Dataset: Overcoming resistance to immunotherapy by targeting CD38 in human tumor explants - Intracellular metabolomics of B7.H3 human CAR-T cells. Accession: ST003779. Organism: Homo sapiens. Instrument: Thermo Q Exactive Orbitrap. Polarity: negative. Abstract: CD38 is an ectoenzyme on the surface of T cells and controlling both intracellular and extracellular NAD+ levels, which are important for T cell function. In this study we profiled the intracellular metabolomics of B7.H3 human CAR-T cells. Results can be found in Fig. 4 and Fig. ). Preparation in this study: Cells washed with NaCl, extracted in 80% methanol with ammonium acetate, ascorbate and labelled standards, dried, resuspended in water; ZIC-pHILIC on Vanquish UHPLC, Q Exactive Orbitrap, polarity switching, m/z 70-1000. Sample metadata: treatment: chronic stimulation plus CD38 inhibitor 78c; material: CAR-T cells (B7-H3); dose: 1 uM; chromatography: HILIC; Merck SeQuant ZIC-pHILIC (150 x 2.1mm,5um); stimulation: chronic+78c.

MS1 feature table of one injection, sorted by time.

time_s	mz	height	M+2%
311	174.067	5.9e5	-
311	150.031	5.8e5	-
311	135.031	5.8e5	-
311	191.094	5.6e5	-
311	138.067	5.6e5	-
311	188.057	5.4e5	-
311	232.083	5.4e5	-
311	210.078	5.3e5	-
311	225.089	5.2e5	-
311	241.084	5.0e5	-
311	176.046	4.9e5	-
311	194.940	4.9e5	-
311	149.035	4.8e5	-
311	158.047	4.7e5	-
311	116.025	4.6e5	-
311	111.020	4.6e5	-
311	120.020	4.5e5	-
311	196.062	4.4e5	-
311	182.046	4.4e5	-
311	212.094	4.3e5	-
311	203.057	4.2e5	-
311	158.036	4.1e5	-
311	226.073	4.0e5	-
311	180.078	4.0e5	-
311	140.035	3.9e5	-
311	174.078	3.7e5	-
311	127.051	3.7e5	-
311	197.056	3.7e5	-
311	159.031	3.6e5	-
311	185.046	3.6e5	-
311	194.057	3.6e5	-
311	190.062	3.6e5	-
311	237.089	3.5e5	-
311	179.046	3.4e5	-
311	223.073	3.3e5	-
311	162.031	3.3e5	-
311	245.078	3.3e5	-
311	112.040	3.2e5	-
311	113.035	3.2e5	-
311	165.030	3.2e5	-
311	135.020	3.1e5	-
311	144.030	3.1e5	-
311	285.109	3.0e5	-
311	257.078	2.9e5	-
311	247.094	2.6e5	-
311	147.056	2.6e5	-
311	216.051	2.2e5	-
311	124.040	2.2e5	-
311	189.041	2.2e5	-
311	242.067	2.1e5	-
311	207.051	2.1e5	-
311	204.077	2.0e5	-
311	281.077	2.0e5	-
311	269.078	1.9e5	-
311	82.030	1.9e5	-
311	239.067	1.9e5	-
311	264.099	1.9e5	-
311	186.041	1.8e5	-
311	96.009	1.7e5	-
311	139.015	1.7e5	-
311	265.083	1.6e5	-
312	247.045	6.5e5	-
312	156.030	2.2e5	-
313	414.087	7.4e5	-
313	250.019	2.7e5	-
313	289.056	2.3e5	-
315	327.046	5.3e5	-
316	273.072	5.7e5	-
316	463.035	4.5e5	-
316	299.040	2.1e5	-
317	171.067	1.5e6	-
317	153.067	1.4e6	-
317	257.030	1.2e6	-
317	157.052	1.1e6	-
317	82.041	7.2e5	-
317	150.067	7.1e5	-
317	173.083	6.2e5	-
317	200.094	5.9e5	-
317	177.078	5.3e5	-
317	160.062	4.7e5	-
317	327.997	4.4e5	-
317	95.025	4.2e5	-
317	92.025	2.6e5	-
317	170.997	2.5e5	-
318	117.036	6.2e5	-
318	301.084	3.4e5	-
319	88.040	3.8e5	-
320	220.046	2.6e5	-
320	339.083	2.5e5	-
322	371.062	2.3e5	-
322	201.059	2.0e5	-
323	463.072	6.6e5	-
323	260.049	4.8e5	-
323	230.086	4.1e5	-
323	331.030	3.3e5	-
323	346.058	2.7e5	-
323	244.026	2.1e5	-
323	443.063	1.6e5	-
323	181.014	1.6e5	-
324	250.007	6.7e5	-
